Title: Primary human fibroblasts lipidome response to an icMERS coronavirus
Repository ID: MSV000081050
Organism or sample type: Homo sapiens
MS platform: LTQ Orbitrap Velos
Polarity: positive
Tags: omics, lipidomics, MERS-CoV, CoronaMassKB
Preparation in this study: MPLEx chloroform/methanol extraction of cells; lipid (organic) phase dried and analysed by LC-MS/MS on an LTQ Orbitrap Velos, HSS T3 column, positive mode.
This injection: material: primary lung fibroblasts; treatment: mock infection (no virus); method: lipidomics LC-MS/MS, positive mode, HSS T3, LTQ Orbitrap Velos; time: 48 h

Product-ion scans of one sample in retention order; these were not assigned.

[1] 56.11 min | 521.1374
> 252.268 | 12
> 264.268 | 100
> 265.272 | 22
> 282.279 | 20

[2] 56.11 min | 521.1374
> 264.284 | 38
> 265.265 | 8
> 281.028 | 17
> 282.148 | 13
> 283.088 | 24
> 299.088 | 7
> 301.076 | 10
> 502.579 | 33
> 503.583 | 15
> 504.279 | 6
> 505.190 | 100

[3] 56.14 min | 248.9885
> 102.001 | 1
> 132.138 | 4
> 147.030 | 1
> 153.926 | 1
> 161.096 | 2
> 204.845 | 1
> 205.255 | 1
> 209.885 | 1
> 233.962 | 1
> 238.968 | 5
> 239.969 | 2
> 248.988 | 100

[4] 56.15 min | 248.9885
> 118.142 | 25
> 126.999 | 5
> 132.022 | 100
> 153.164 | 6
> 161.072 | 5
> 175.074 | 9
> 176.127 | 9
> 193.037 | 4
> 207.094 | 7
> 231.221 | 23
> 239.068 | 10
> 248.985 | 86

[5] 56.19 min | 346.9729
> 113.122 | 18
> 150.977 | 20
> 165.126 | 46
> 176.202 | 30
> 225.150 | 41
> 249.111 | 23
> 262.128 | 45
> 265.049 | 15
> 266.299 | 19
> 268.213 | 30
> 303.288 | 24
> 329.338 | 100
> 332.223 | 24
> 345.293 | 48

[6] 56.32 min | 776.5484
> 385.328 | 15
> 386.353 | 31
> 387.338 | 20
> 390.356 | 72
> 391.347 | 100
> 392.331 | 54
> 591.649 | 29
> 635.626 | 54
> 733.634 | 9
> 758.700 | 25

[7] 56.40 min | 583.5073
> 201.134 | 5
> 203.155 | 7
> 261.266 | 7
> 267.236 | 6
> 269.225 | 20
> 277.344 | 9
> 279.282 | 100
> 285.280 | 18
> 287.268 | 5
> 305.316 | 4
> 509.581 | 10
> 527.499 | 31
> 547.590 | 4
> 565.644 | 42

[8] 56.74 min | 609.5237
> 267.236 | 9
> 269.199 | 19
> 279.246 | 100
> 285.183 | 19
> 287.294 | 12
> 305.283 | 50
> 311.269 | 9
> 355.167 | 26
> 517.619 | 15
> 535.561 | 7
> 551.665 | 8
> 573.583 | 7
> 591.643 | 59
> 592.512 | 8

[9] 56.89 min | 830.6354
> 146.982 | 42
> 184.073 | 65
> 625.518 | 20
> 647.500 | 100
> 771.493 | 15

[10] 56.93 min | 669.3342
> 277.330 | 11
> 295.314 | 100
> 340.075 | 32
> 651.032 | 5
> 651.811 | 19
> 652.420 | 92

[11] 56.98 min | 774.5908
> 184.015 | 100
> 185.000 | 23
> 186.006 | 5
> 650.658 | 5
> 730.622 | 16
> 731.624 | 11

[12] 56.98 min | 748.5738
> 184.073 | 100
> 185.077 | 25
> 186.078 | 10
> 607.503 | 5
> 705.482 | 13

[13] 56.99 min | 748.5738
> 184.053 | 100
> 185.042 | 23
> 186.028 | 7
> 364.338 | 18
> 385.346 | 7
> 624.656 | 9
> 705.734 | 14

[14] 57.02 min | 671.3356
> 295.323 | 55
> 296.358 | 23
> 340.098 | 10
> 341.104 | 7
> 342.110 | 13
> 652.445 | 5
> 653.767 | 28
> 654.450 | 100

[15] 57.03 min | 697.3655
> 572.594 | 15
> 573.639 | 16
> 577.667 | 11
> 599.606 | 100
> 679.587 | 10
> 680.463 | 7

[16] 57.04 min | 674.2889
> 121.100 | 4
> 137.135 | 3
> 252.071 | 3
> 266.286 | 6
> 311.258 | 64
> 364.261 | 11
> 392.357 | 3
> 674.290 | 100

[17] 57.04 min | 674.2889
> 311.338 | 5
> 339.401 | 1
> 364.289 | 24
> 390.409 | 1
> 655.841 | 1
> 656.687 | 10
> 657.651 | 4
> 674.291 | 100

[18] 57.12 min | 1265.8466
> 614.871 | 22
> 632.809 | 14
> 633.769 | 40
> 795.937 | 60
> 798.768 | 19
> 812.832 | 40
> 901.158 | 16
> 956.774 | 22
> 957.989 | 48
> 958.962 | 100
> 1160.910 | 19
> 1205.935 | 17
> 1220.195 | 22
> 1247.992 | 19

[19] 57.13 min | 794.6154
> 183.997 | 41
> 611.609 | 5
> 614.702 | 7
> 652.868 | 7
> 653.630 | 100
> 735.564 | 25

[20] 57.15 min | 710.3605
> 184.083 | 18
> 185.142 | 8
> 355.358 | 11
> 530.701 | 10
> 564.626 | 8
> 585.591 | 100
> 586.610 | 86
> 651.785 | 9
> 652.645 | 9
> 665.711 | 13
> 667.668 | 8
> 691.750 | 21
> 692.638 | 40
> 693.542 | 14

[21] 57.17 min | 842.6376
> 656.969 | 6
> 657.675 | 100
> 783.658 | 13
> 784.650 | 13

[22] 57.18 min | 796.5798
> 183.998 | 100
> 185.002 | 14
> 264.223 | 11
> 265.226 | 7
> 612.600 | 6
> 614.806 | 5
> 615.710 | 24
> 616.686 | 6
> 633.755 | 6
> 654.632 | 10
> 655.663 | 6
> 736.611 | 30
> 737.569 | 10

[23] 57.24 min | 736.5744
> 125.000 | 4
> 184.073 | 100
> 185.077 | 25
> 186.078 | 10

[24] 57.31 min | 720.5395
> 184.027 | 100
> 185.013 | 21
> 185.979 | 4
> 577.653 | 10
> 578.658 | 16
> 579.646 | 94

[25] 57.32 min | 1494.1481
> 734.711 | 92
> 735.685 | 9
> 748.716 | 13
> 760.709 | 100
> 761.669 | 11
> 774.709 | 14
> 917.696 | 6
> 943.777 | 6
> 1435.206 | 6

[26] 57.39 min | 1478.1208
> 718.621 | 100
> 732.675 | 10
> 734.646 | 8
> 744.640 | 15
> 760.658 | 66
> 774.679 | 13
> 943.714 | 9
> 1419.180 | 6

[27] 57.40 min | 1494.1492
> 734.760 | 60
> 735.733 | 91
> 736.716 | 45
> 748.711 | 8
> 749.751 | 14
> 750.736 | 8
> 760.747 | 59
> 761.747 | 100
> 762.715 | 52
> 774.774 | 7
> 775.754 | 14
> 776.747 | 7
> 944.834 | 6
> 1437.292 | 10

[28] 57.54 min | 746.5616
> 184.008 | 79
> 184.994 | 5
> 603.672 | 10
> 604.629 | 28
> 605.611 | 100

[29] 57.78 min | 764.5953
> 125.000 | 4
> 184.074 | 100
> 185.077 | 42
> 186.078 | 43
> 187.081 | 9

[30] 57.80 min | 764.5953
> 184.004 | 100
> 184.981 | 46
> 185.958 | 48
> 186.962 | 11
> 378.382 | 10
> 387.356 | 4
> 705.640 | 5

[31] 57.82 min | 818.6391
> 184.029 | 100
> 504.536 | 7
> 506.411 | 4
> 552.549 | 6
> 633.744 | 25
> 677.613 | 43
> 758.988 | 14
> 759.733 | 38
> 760.709 | 82

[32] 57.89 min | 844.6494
> 184.071 | 20
> 478.434 | 4
> 657.739 | 8
> 658.717 | 14
> 659.693 | 78
> 703.733 | 98
> 784.881 | 11
> 785.684 | 40
> 786.715 | 100
> 826.866 | 6

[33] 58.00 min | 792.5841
> 184.012 | 77
> 478.416 | 10
> 504.445 | 15
> 605.684 | 7
> 606.727 | 13
> 607.690 | 49
> 650.679 | 39
> 651.689 | 100
> 664.802 | 7
> 732.670 | 9
> 733.657 | 10
> 734.779 | 7
> 748.648 | 39
> 749.648 | 16

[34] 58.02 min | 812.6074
> 184.027 | 100
> 185.013 | 21
> 752.681 | 20
> 753.658 | 5

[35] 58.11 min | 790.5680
> 184.037 | 100
> 185.031 | 35
> 186.043 | 30
> 186.981 | 5
> 605.701 | 58
> 649.660 | 66
> 731.744 | 19
> 747.644 | 60

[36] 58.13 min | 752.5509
> 363.314 | 13
> 364.272 | 21
> 365.258 | 5
> 389.399 | 10
> 390.303 | 45
> 392.300 | 6
> 611.591 | 100
> 734.636 | 12

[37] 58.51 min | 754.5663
> 120.966 | 12
> 146.982 | 18
> 164.008 | 42
> 184.074 | 20
> 364.261 | 13
> 365.265 | 16
> 389.305 | 54
> 390.309 | 100
> 391.312 | 75
> 571.467 | 19
> 591.535 | 29
> 613.515 | 43
> 695.500 | 11
> 711.493 | 25

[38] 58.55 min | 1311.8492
> 604.707 | 22
> 760.816 | 100
> 786.819 | 60
> 787.984 | 39
> 788.830 | 42
> 808.939 | 20
> 929.022 | 28
> 1055.818 | 41
> 1090.954 | 28
> 1108.860 | 27
> 1132.044 | 23
> 1198.055 | 28
> 1286.512 | 26
> 1293.997 | 51

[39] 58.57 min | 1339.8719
> 553.748 | 16
> 580.638 | 17
> 737.434 | 18
> 760.730 | 51
> 786.763 | 32
> 787.775 | 100
> 788.905 | 40
> 850.792 | 17
> 956.963 | 20
> 973.847 | 19
> 1118.967 | 21
> 1136.932 | 30
> 1188.312 | 16
> 1321.973 | 75

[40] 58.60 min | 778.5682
> 385.352 | 22
> 386.326 | 35
> 387.329 | 18
> 389.362 | 31
> 390.316 | 83
> 392.364 | 83
> 393.344 | 100
> 394.334 | 42
> 637.661 | 5
> 759.684 | 17
> 760.671 | 46

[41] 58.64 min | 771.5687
> 183.986 | 81
> 603.714 | 4
> 629.653 | 8
> 630.678 | 24
> 631.657 | 100
> 712.624 | 4
> 713.613 | 4

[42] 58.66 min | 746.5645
> 184.024 | 100
> 184.958 | 6
> 577.606 | 5
> 603.654 | 8
> 604.730 | 11
> 605.676 | 88

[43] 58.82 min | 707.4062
> 184.029 | 65
> 185.072 | 5
> 322.020 | 36
> 333.373 | 24
> 351.382 | 100
> 689.828 | 14
> 690.494 | 44

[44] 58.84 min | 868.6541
> 139.180 | 6
> 184.073 | 100
> 187.201 | 6
> 207.999 | 15
> 478.337 | 8
> 499.873 | 6
> 504.344 | 26
> 507.455 | 6
> 601.247 | 6
> 632.598 | 6
> 683.599 | 34
> 685.415 | 31
> 783.572 | 7
> 858.399 | 6

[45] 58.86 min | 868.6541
> 504.562 | 7
> 683.705 | 100
> 685.630 | 5
> 783.837 | 7
> 808.784 | 10
> 809.711 | 16
> 810.732 | 34

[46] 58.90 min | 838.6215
> 184.051 | 100
> 185.031 | 20
> 186.090 | 8
> 262.119 | 6
> 391.274 | 5
> 653.729 | 29
> 715.545 | 12
> 756.741 | 5
> 779.823 | 9
> 791.789 | 8

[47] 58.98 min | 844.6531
> 184.042 | 5
> 659.765 | 100
> 785.726 | 12
> 786.757 | 42

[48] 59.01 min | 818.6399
> 184.032 | 34
> 504.499 | 7
> 633.709 | 100
> 677.666 | 28
> 758.773 | 4
> 759.696 | 24
> 760.748 | 16
> 775.699 | 20

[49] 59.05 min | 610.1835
> 149.045 | 15
> 221.085 | 29
> 239.095 | 12
> 266.999 | 8
> 281.051 | 18
> 285.010 | 24
> 299.062 | 17
> 344.977 | 4
> 355.070 | 100
> 400.985 | 15
> 415.037 | 11
> 418.996 | 6

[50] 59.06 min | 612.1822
> 149.045 | 23
> 221.084 | 34
> 223.081 | 14
> 239.095 | 14
> 281.051 | 16
> 283.048 | 12
> 285.010 | 21
> 287.007 | 17
> 299.062 | 15
> 355.070 | 67
> 356.071 | 44
> 357.068 | 100
> 402.983 | 17
> 417.035 | 14

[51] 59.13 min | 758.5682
> 184.009 | 76
> 617.633 | 100
> 698.581 | 10
> 699.590 | 4

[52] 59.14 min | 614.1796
> 149.045 | 19
> 221.084 | 24
> 222.085 | 12
> 223.081 | 21
> 283.048 | 16
> 285.009 | 11
> 287.007 | 23
> 301.059 | 14
> 355.070 | 21
> 356.070 | 30
> 357.068 | 100
> 358.068 | 46
> 359.065 | 60
> 404.980 | 12

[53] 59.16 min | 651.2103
> 293.288 | 6
> 339.278 | 9
> 341.376 | 14
> 351.412 | 8
> 353.395 | 7
> 368.352 | 13
> 395.437 | 6
> 547.573 | 7
> 593.744 | 24
> 595.678 | 50
> 632.890 | 88
> 633.787 | 100
> 641.925 | 8
> 645.473 | 8

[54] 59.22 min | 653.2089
> 169.088 | 13
> 171.097 | 10
> 197.137 | 12
> 201.236 | 9
> 313.290 | 20
> 341.388 | 81
> 369.441 | 18
> 576.971 | 13
> 593.747 | 15
> 595.738 | 16
> 597.471 | 19
> 634.840 | 100
> 635.902 | 67
> 636.635 | 26

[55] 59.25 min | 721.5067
> 183.973 | 100
> 184.966 | 24
> 277.337 | 5
> 579.637 | 13
> 580.817 | 41
> 597.639 | 10
> 606.957 | 7
> 663.617 | 23
> 703.033 | 5
> 703.740 | 6

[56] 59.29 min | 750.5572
> 95.085 | 6
> 120.966 | 22
> 135.118 | 6
> 146.982 | 13
> 164.008 | 24
> 184.073 | 100
> 185.077 | 25
> 186.078 | 8
> 387.287 | 8
> 412.260 | 5
> 441.234 | 7
> 587.539 | 5
> 609.522 | 8
> 707.495 | 15

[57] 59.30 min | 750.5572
> 183.986 | 25
> 364.239 | 32
> 387.330 | 16
> 390.306 | 29
> 392.312 | 14
> 412.268 | 14
> 609.613 | 10
> 625.602 | 19
> 626.591 | 41
> 627.664 | 9
> 663.521 | 23
> 707.562 | 100
> 708.561 | 15
> 732.701 | 11

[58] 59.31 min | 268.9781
> 100.112 | 8
> 109.100 | 2
> 131.084 | 2
> 170.966 | 2
> 171.118 | 3
> 180.032 | 1
> 199.149 | 3
> 268.979 | 100

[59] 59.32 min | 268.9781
> 95.098 | 6
> 100.074 | 5
> 109.123 | 5
> 117.141 | 8
> 127.128 | 5
> 131.128 | 7
> 169.142 | 5
> 173.094 | 6
> 191.120 | 5
> 199.177 | 6
> 201.207 | 6
> 210.256 | 6
> 227.203 | 13
> 251.319 | 100

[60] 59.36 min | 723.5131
> 577.706 | 4
> 599.648 | 100
> 663.559 | 10
> 664.594 | 42

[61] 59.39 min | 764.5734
> 102.128 | 100
> 184.073 | 28
> 185.077 | 10
> 186.078 | 9
> 236.237 | 4

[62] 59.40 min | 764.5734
> 184.025 | 100
> 185.052 | 38
> 186.038 | 33
> 264.286 | 15
> 378.367 | 54
> 387.454 | 19
> 579.733 | 29
> 584.683 | 47
> 586.802 | 7
> 602.797 | 14
> 663.680 | 11
> 664.706 | 13
> 665.675 | 8
> 746.735 | 11

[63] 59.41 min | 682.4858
> 441.257 | 6
> 506.989 | 6
> 515.222 | 11
> 554.053 | 8
> 555.512 | 5
> 583.587 | 7
> 584.681 | 36
> 619.636 | 6
> 622.660 | 12
> 624.453 | 4
> 636.777 | 8
> 646.730 | 5
> 664.861 | 56
> 665.637 | 100

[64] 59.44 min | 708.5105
> 495.266 | 22
> 496.269 | 46
> 551.329 | 29
> 552.332 | 100
> 607.392 | 13
> 608.395 | 82
> 664.458 | 22

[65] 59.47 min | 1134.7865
> 630.767 | 61
> 648.752 | 11
> 792.827 | 9
> 810.806 | 4
> 954.911 | 18
> 972.884 | 12
> 1116.930 | 100

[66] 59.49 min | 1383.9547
> 739.815 | 8
> 773.837 | 9
> 793.264 | 8
> 1017.109 | 9
> 1020.980 | 100
> 1023.022 | 4
> 1183.033 | 13
> 1256.861 | 10
> 1264.711 | 29

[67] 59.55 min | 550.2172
> 221.090 | 34
> 237.267 | 5
> 239.164 | 8
> 264.328 | 15
> 265.302 | 17
> 295.129 | 20
> 313.349 | 10
> 369.200 | 33
> 443.182 | 23
> 531.651 | 31
> 533.162 | 100

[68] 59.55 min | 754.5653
> 361.278 | 16
> 362.289 | 25
> 363.299 | 15
> 392.343 | 69
> 393.327 | 100
> 394.302 | 54
> 613.609 | 15
> 695.550 | 6
> 735.660 | 7
> 736.644 | 30

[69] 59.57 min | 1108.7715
> 586.711 | 4
> 604.644 | 60
> 622.697 | 11
> 766.704 | 10
> 928.807 | 15
> 946.736 | 20
> 1090.839 | 100

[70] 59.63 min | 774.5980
> 183.999 | 100
> 414.301 | 6
> 633.644 | 15
> 651.673 | 7
> 731.583 | 83

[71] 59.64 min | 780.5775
> 93.069 | 4
> 146.982 | 9
> 184.073 | 71
> 294.315 | 6
> 295.319 | 9
> 387.289 | 54
> 388.293 | 100
> 389.296 | 66
> 392.292 | 13
> 393.296 | 17
> 394.299 | 9
> 597.483 | 11
> 639.573 | 5
> 721.477 | 5

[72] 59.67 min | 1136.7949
> 630.744 | 17
> 631.739 | 27
> 632.712 | 30
> 649.849 | 6
> 650.715 | 6
> 812.870 | 4
> 955.867 | 4
> 956.829 | 12
> 973.924 | 6
> 974.878 | 12
> 1118.881 | 100

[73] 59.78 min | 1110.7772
> 604.853 | 16
> 605.810 | 26
> 606.817 | 27
> 768.915 | 5
> 929.903 | 6
> 930.982 | 10
> 948.139 | 6
> 948.971 | 7
> 1092.979 | 100

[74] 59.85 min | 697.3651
> 305.346 | 20
> 323.355 | 100
> 340.073 | 25
> 680.283 | 71

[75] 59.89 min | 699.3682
> 306.363 | 12
> 307.305 | 9
> 323.345 | 83
> 324.345 | 55
> 325.330 | 49
> 340.034 | 18
> 341.049 | 7
> 342.017 | 25
> 680.851 | 16
> 681.566 | 43
> 682.414 | 100

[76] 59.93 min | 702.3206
> 339.291 | 23
> 364.294 | 100
> 390.281 | 17
> 392.307 | 17
> 684.598 | 16

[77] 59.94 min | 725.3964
> 361.324 | 11
> 364.318 | 57
> 365.340 | 30
> 386.341 | 7
> 599.776 | 8
> 600.590 | 50
> 601.625 | 23
> 605.727 | 10
> 627.621 | 100
> 666.612 | 56
> 681.588 | 64
> 682.628 | 41
> 706.716 | 7
> 707.657 | 14

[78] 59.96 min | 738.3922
> 184.044 | 23
> 185.082 | 9
> 361.434 | 15
> 378.362 | 100
> 400.337 | 8
> 459.390 | 8
> 597.729 | 11
> 613.838 | 8
> 614.636 | 49
> 640.537 | 10
> 679.650 | 32
> 695.635 | 98
> 720.055 | 9
> 720.765 | 13

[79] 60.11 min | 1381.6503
> 94.125 | 34
> 145.883 | 39
> 253.793 | 40
> 289.179 | 44
> 346.749 | 44
> 518.782 | 36
> 538.427 | 35
> 649.968 | 39
> 652.879 | 39
> 656.430 | 45
> 725.272 | 33
> 940.604 | 44
> 1015.729 | 100
> 1302.149 | 44

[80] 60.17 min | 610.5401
> 149.045 | 9
> 221.085 | 21
> 239.095 | 8
> 281.051 | 12
> 283.263 | 13
> 285.010 | 10
> 299.062 | 11
> 355.070 | 100
> 356.070 | 4
> 400.984 | 7
> 415.037 | 10

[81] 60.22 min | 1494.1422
> 605.683 | 65
> 606.619 | 100
> 607.663 | 47
> 719.769 | 5
> 733.803 | 10
> 734.645 | 50
> 746.673 | 49
> 747.672 | 52
> 748.674 | 39
> 760.724 | 58
> 761.868 | 8
> 774.831 | 14
> 775.771 | 10
> 943.789 | 5

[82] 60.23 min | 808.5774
> 146.982 | 21
> 184.074 | 100
> 603.535 | 12
> 625.517 | 38
> 749.509 | 24
> 808.583 | 17

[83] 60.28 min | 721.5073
> 184.073 | 100
> 185.077 | 19
> 186.078 | 8
> 371.047 | 74
> 580.539 | 9

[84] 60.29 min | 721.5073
> 184.027 | 43
> 185.068 | 7
> 371.103 | 100
> 579.656 | 5
> 580.669 | 38

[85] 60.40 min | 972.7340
> 124.995 | 19
> 184.073 | 100
> 336.089 | 21
> 442.487 | 17
> 446.214 | 25
> 471.158 | 16
> 610.697 | 18
> 795.513 | 18
> 806.880 | 20
> 963.518 | 20

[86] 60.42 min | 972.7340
> 630.722 | 76
> 648.754 | 19
> 810.617 | 7
> 849.684 | 4
> 954.828 | 100

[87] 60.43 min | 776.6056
> 164.008 | 4
> 184.074 | 100
> 185.077 | 22
> 186.078 | 8
> 733.513 | 10

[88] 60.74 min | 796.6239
> 184.018 | 93
> 184.974 | 5
> 613.615 | 7
> 655.683 | 100
> 737.638 | 35

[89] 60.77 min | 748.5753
> 184.006 | 100
> 185.011 | 13
> 605.679 | 5
> 606.690 | 9
> 607.685 | 60
> 624.711 | 6

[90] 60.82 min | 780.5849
> 184.074 | 12
> 387.290 | 12
> 388.293 | 23
> 389.297 | 17
> 390.277 | 17
> 391.321 | 100
> 393.296 | 5
> 417.336 | 5
> 639.572 | 8

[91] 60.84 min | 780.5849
> 364.326 | 4
> 387.364 | 6
> 388.377 | 10
> 389.446 | 8
> 390.368 | 100
> 391.392 | 36
> 392.370 | 26
> 393.352 | 30
> 394.359 | 13
> 639.701 | 35
> 721.637 | 8
> 762.726 | 20
